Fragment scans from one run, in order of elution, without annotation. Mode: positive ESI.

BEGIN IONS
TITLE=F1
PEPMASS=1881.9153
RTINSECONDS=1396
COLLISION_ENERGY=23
203.138 843
272.065 999
309.700 884
449.048 857
458.726 808
550.196 832
572.393 907
1187.130 933
1277.723 967
END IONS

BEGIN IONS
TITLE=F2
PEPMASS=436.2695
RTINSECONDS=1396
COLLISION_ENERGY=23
56.233 906
58.727 798
90.805 937
91.864 820
137.997 999
163.979 899
172.503 799
END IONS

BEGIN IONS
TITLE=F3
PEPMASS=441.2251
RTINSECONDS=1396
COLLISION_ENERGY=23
143.188 43
171.146 43
183.803 43
191.132 53
233.286 41
307.337 47
337.924 44
373.317 42
424.463 51
441.225 999
END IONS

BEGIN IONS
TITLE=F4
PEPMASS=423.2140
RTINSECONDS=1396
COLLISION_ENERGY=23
219.187 88
227.037 92
230.913 88
364.821 92
400.938 90
423.214 999
END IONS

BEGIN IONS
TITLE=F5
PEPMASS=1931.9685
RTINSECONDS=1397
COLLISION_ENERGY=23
311.049 969
329.604 990
409.601 940
862.568 999
END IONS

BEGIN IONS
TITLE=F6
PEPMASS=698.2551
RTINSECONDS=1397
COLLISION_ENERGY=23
82.940 410
88.978 498
236.107 464
239.095 867
295.104 996
369.122 999
END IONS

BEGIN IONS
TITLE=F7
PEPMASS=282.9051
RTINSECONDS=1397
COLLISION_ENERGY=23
72.877 999
75.992 890
101.024 989
END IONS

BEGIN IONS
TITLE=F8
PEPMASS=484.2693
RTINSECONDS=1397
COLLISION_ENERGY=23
201.110 683
222.052 609
361.150 698
468.010 695
484.275 999
END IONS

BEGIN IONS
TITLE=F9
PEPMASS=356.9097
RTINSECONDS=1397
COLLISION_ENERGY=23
73.047 902
83.011 600
98.907 622
102.034 491
199.045 593
287.007 999
END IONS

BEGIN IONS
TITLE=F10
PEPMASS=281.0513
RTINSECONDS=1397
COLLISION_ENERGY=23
114.100 423
115.113 389
158.988 428
182.080 394
205.801 373
212.075 435
281.051 999
END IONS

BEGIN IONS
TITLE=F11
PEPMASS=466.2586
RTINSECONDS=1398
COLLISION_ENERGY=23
87.867 896
92.038 942
96.078 822
110.073 847
129.060 888
147.186 999
374.676 886
END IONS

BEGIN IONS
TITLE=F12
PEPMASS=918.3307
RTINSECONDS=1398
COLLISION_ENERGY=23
431.330 806
544.484 894
682.149 999
838.628 863
END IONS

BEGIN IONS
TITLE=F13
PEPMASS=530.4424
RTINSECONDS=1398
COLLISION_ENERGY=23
180.752 894
226.085 930
296.190 958
334.228 999
END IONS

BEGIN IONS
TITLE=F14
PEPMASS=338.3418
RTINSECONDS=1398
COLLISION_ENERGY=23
76.040 225
131.892 211
165.898 249
234.913 220
338.341 999
END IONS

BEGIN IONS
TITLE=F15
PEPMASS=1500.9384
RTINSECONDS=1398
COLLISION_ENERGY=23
212.994 722
215.050 751
216.268 687
221.054 712
375.063 801
514.622 762
665.838 808
828.712 791
1108.663 999
END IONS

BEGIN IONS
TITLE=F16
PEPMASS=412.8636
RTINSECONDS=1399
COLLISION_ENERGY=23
107.977 927
130.004 958
301.141 999
END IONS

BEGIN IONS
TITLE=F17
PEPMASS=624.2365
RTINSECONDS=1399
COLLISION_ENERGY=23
109.135 819
201.113 903
209.797 941
289.263 999
490.838 974
508.894 925
END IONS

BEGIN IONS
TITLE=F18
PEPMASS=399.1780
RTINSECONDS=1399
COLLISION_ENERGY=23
55.073 27
144.122 22
156.801 21
298.976 26
298.999 23
399.178 999
END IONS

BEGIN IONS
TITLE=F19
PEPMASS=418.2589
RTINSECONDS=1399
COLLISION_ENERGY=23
90.977 999
123.833 687
185.964 779
373.260 662
END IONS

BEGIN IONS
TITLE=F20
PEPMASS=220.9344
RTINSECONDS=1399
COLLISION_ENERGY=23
90.977 999
193.123 266
END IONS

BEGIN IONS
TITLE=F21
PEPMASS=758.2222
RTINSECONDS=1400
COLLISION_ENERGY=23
95.018 35
97.045 45
128.110 40
149.045 122
167.055 56
182.974 37
221.085 175
225.043 53
239.095 145
281.051 368
295.104 96
299.061 999
313.114 46
318.351 39
339.381 39
341.019 105
355.070 409
359.028 288
415.036 452
429.089 615
475.006 55
490.008 38
503.107 554
END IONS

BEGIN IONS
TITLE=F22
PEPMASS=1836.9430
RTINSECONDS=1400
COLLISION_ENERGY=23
229.530 759
232.138 802
235.463 748
237.575 833
379.652 863
541.628 923
611.903 931
1820.677 999
END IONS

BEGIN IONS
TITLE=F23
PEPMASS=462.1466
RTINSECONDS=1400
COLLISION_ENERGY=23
53.732 737
54.651 999
57.911 679
59.833 744
64.173 745
74.742 667
75.823 739
177.728 709
207.592 693
209.890 684
281.732 845
END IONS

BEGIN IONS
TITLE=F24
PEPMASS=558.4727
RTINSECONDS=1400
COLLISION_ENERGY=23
65.059 871
78.029 888
132.039 796
236.018 864
254.211 943
330.888 767
403.083 999
418.868 908
END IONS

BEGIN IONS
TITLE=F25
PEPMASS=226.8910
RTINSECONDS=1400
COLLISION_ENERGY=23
101.050 659
126.873 603
130.039 625
172.174 759
226.891 999
END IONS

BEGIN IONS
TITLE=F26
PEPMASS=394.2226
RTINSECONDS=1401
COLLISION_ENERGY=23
51.904 829
150.882 821
166.099 999
168.104 937
228.158 860
266.980 961
268.050 954
END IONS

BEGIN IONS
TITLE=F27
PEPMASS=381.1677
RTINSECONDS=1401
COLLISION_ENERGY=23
59.218 61
59.247 62
64.184 58
64.269 51
71.151 59
83.995 56
85.326 54
107.615 63
110.783 57
381.168 999
END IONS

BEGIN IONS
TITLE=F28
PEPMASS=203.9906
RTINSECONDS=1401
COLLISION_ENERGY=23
61.973 464
78.938 405
88.088 429
115.050 434
131.861 425
203.990 999
END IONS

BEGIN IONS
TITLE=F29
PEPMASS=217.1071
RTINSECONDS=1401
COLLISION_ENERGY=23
64.882 158
88.082 166
155.070 227
205.800 182
217.107 999
END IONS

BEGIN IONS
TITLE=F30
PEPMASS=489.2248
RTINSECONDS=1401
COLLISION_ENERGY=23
53.496 62
54.334 70
59.943 71
75.759 74
95.362 64
125.245 61
134.838 71
278.631 64
489.225 999
END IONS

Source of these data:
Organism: Homo sapiens
Instrument: Thermo Orbitrap Exploris 240
Study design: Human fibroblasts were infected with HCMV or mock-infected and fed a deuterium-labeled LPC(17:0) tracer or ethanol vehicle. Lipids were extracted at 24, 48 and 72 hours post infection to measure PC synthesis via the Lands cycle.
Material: cultured fibroblast cells
Strain: HFF-hTERT fibroblasts
Treatment: mock infection
Time: 48 hours post infection
Sample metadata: infection status: Uninfected
Project: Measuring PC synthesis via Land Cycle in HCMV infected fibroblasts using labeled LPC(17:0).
